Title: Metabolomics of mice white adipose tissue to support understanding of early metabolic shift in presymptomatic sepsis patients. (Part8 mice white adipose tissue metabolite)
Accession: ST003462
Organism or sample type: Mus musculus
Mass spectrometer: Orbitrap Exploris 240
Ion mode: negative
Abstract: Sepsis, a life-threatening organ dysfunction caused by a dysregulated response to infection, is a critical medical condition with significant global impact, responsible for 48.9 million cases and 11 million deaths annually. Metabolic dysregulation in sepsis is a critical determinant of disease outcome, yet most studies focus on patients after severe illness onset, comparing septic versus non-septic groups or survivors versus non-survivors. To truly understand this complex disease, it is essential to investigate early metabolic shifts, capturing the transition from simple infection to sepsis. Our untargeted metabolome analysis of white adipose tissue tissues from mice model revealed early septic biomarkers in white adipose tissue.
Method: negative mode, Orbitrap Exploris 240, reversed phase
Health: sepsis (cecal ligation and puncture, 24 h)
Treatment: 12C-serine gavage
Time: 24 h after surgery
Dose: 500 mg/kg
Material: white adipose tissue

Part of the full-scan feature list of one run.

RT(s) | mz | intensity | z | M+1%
124 | 101.934 | 3.3e4 | - | -
125 | 169.899 | 9.4e4 | - | -
125 | 179.928 | 6.9e4 | - | -
125 | 99.926 | 6.8e4 | - | -
125 | 172.947 | 6.7e4 | - | -
125 | 381.878 | 2.7e4 | - | -
126 | 244.968 | 1.3e5 | - | -
126 | 262.909 | 1.3e5 | - | -
126 | 233.947 | 1.3e5 | - | -
126 | 178.920 | 9.4e4 | - | -
126 | 346.880 | 9.3e4 | - | -
126 | 227.937 | 8.9e4 | - | -
126 | 259.910 | 8.5e4 | - | -
126 | 260.909 | 8.5e4 | - | -
126 | 186.046 | 7.0e4 | - | -
126 | 188.949 | 6.2e4 | - | -
126 | 229.952 | 6.0e4 | - | -
126 | 420.916 | 5.9e4 | - | -
126 | 225.915 | 5.3e4 | - | -
126 | 377.898 | 5.3e4 | - | -
126 | 261.910 | 5.2e4 | - | -
126 | 144.959 | 5.1e4 | - | -
126 | 187.978 | 5.0e4 | - | -
126 | 258.909 | 5.0e4 | - | -
126 | 264.912 | 4.6e4 | - | -
126 | 217.883 | 4.6e4 | - | -
126 | 189.957 | 4.3e4 | - | -
126 | 229.972 | 4.3e4 | - | -
126 | 115.021 | 4.3e4 | - | -
126 | 537.809 | 4.1e4 | - | -
126 | 412.867 | 3.7e4 | - | -
126 | 392.885 | 3.7e4 | - | -
126 | 332.900 | 3.6e4 | - | -
126 | 336.880 | 3.6e4 | - | -
126 | 204.993 | 3.6e4 | - | -
126 | 273.900 | 3.3e4 | - | -
126 | 196.957 | 3.1e4 | - | -
126 | 183.947 | 3.0e4 | - | -
126 | 232.976 | 2.9e4 | - | -
126 | 291.906 | 2.8e4 | - | -
126 | 185.963 | 2.7e4 | - | -
127 | 334.880 | 7.2e4 | - | -
127 | 256.911 | 7.1e4 | - | -
127 | 422.896 | 6.9e4 | - | -
127 | 367.869 | 3.9e4 | - | -
127 | 180.917 | 3.9e4 | - | -
127 | 143.952 | 3.0e4 | - | -
128 | 379.877 | 8.2e4 | 1 | 13
128 | 369.848 | 5.5e4 | - | -
128 | 350.874 | 2.8e4 | - | -
130 | 275.880 | 4.5e4 | - | -
131 | 211.918 | 3.3e4 | - | -
133 | 315.864 | 4.4e4 | - | -
135 | 102.934 | 7.6e4 | - | -
136 | 215.905 | 2.7e4 | - | -
137 | 191.020 | 3.0e4 | - | -
138 | 179.842 | 3.7e4 | - | -
139 | 133.907 | 9.9e4 | - | -
139 | 145.881 | 6.3e4 | - | -
139 | 230.843 | 4.7e4 | - | -
139 | 217.871 | 2.9e4 | - | -
139 | 228.846 | 8.1e4 | - | -
139 | 242.887 | 6.9e4 | - | -
139 | 216.871 | 3.4e4 | - | -
139 | 130.936 | 3.0e4 | - | -
139 | 244.884 | 3.0e4 | - | -
139 | 232.859 | 2.8e4 | - | -
142 | 173.876 | 3.7e4 | - | -
142 | 267.887 | 3.5e4 | - | -
142 | 191.867 | 3.2e4 | - | -
142 | 238.875 | 1.3e5 | - | -
142 | 293.885 | 1.1e5 | - | -
142 | 143.884 | 1.0e5 | - | -
142 | 165.844 | 8.5e4 | - | -
142 | 226.900 | 7.9e4 | - | -
142 | 210.879 | 6.5e4 | - | -
142 | 119.908 | 5.7e4 | - | -
142 | 283.856 | 5.6e4 | - | -
142 | 171.879 | 5.5e4 | - | -
142 | 285.853 | 4.0e4 | - | -
142 | 203.844 | 3.5e4 | - | -
145 | 463.794 | 5.2e4 | - | -
148 | 187.861 | 4.9e4 | - | -
148 | 183.848 | 3.8e4 | - | -
148 | 189.858 | 3.0e4 | - | -
148 | 267.848 | 3.6e4 | - | -
148 | 334.838 | 3.5e4 | - | -
150 | 111.020 | 9.9e4 | - | -
157 | 262.929 | 5.0e4 | - | -
157 | 252.900 | 4.4e4 | - | -
158 | 128.035 | 6.5e4 | - | -
158 | 272.958 | 3.9e4 | - | -
158 | 254.897 | 2.6e4 | - | -
161 | 240.872 | 4.8e4 | - | -
164 | 213.873 | 1.3e5 | - | -
164 | 159.860 | 3.7e4 | - | -
164 | 295.882 | 3.6e4 | - | -
166 | 216.870 | 3.9e4 | - | -
166 | 246.965 | 3.5e4 | - | -
167 | 123.878 | 1.0e5 | - | -
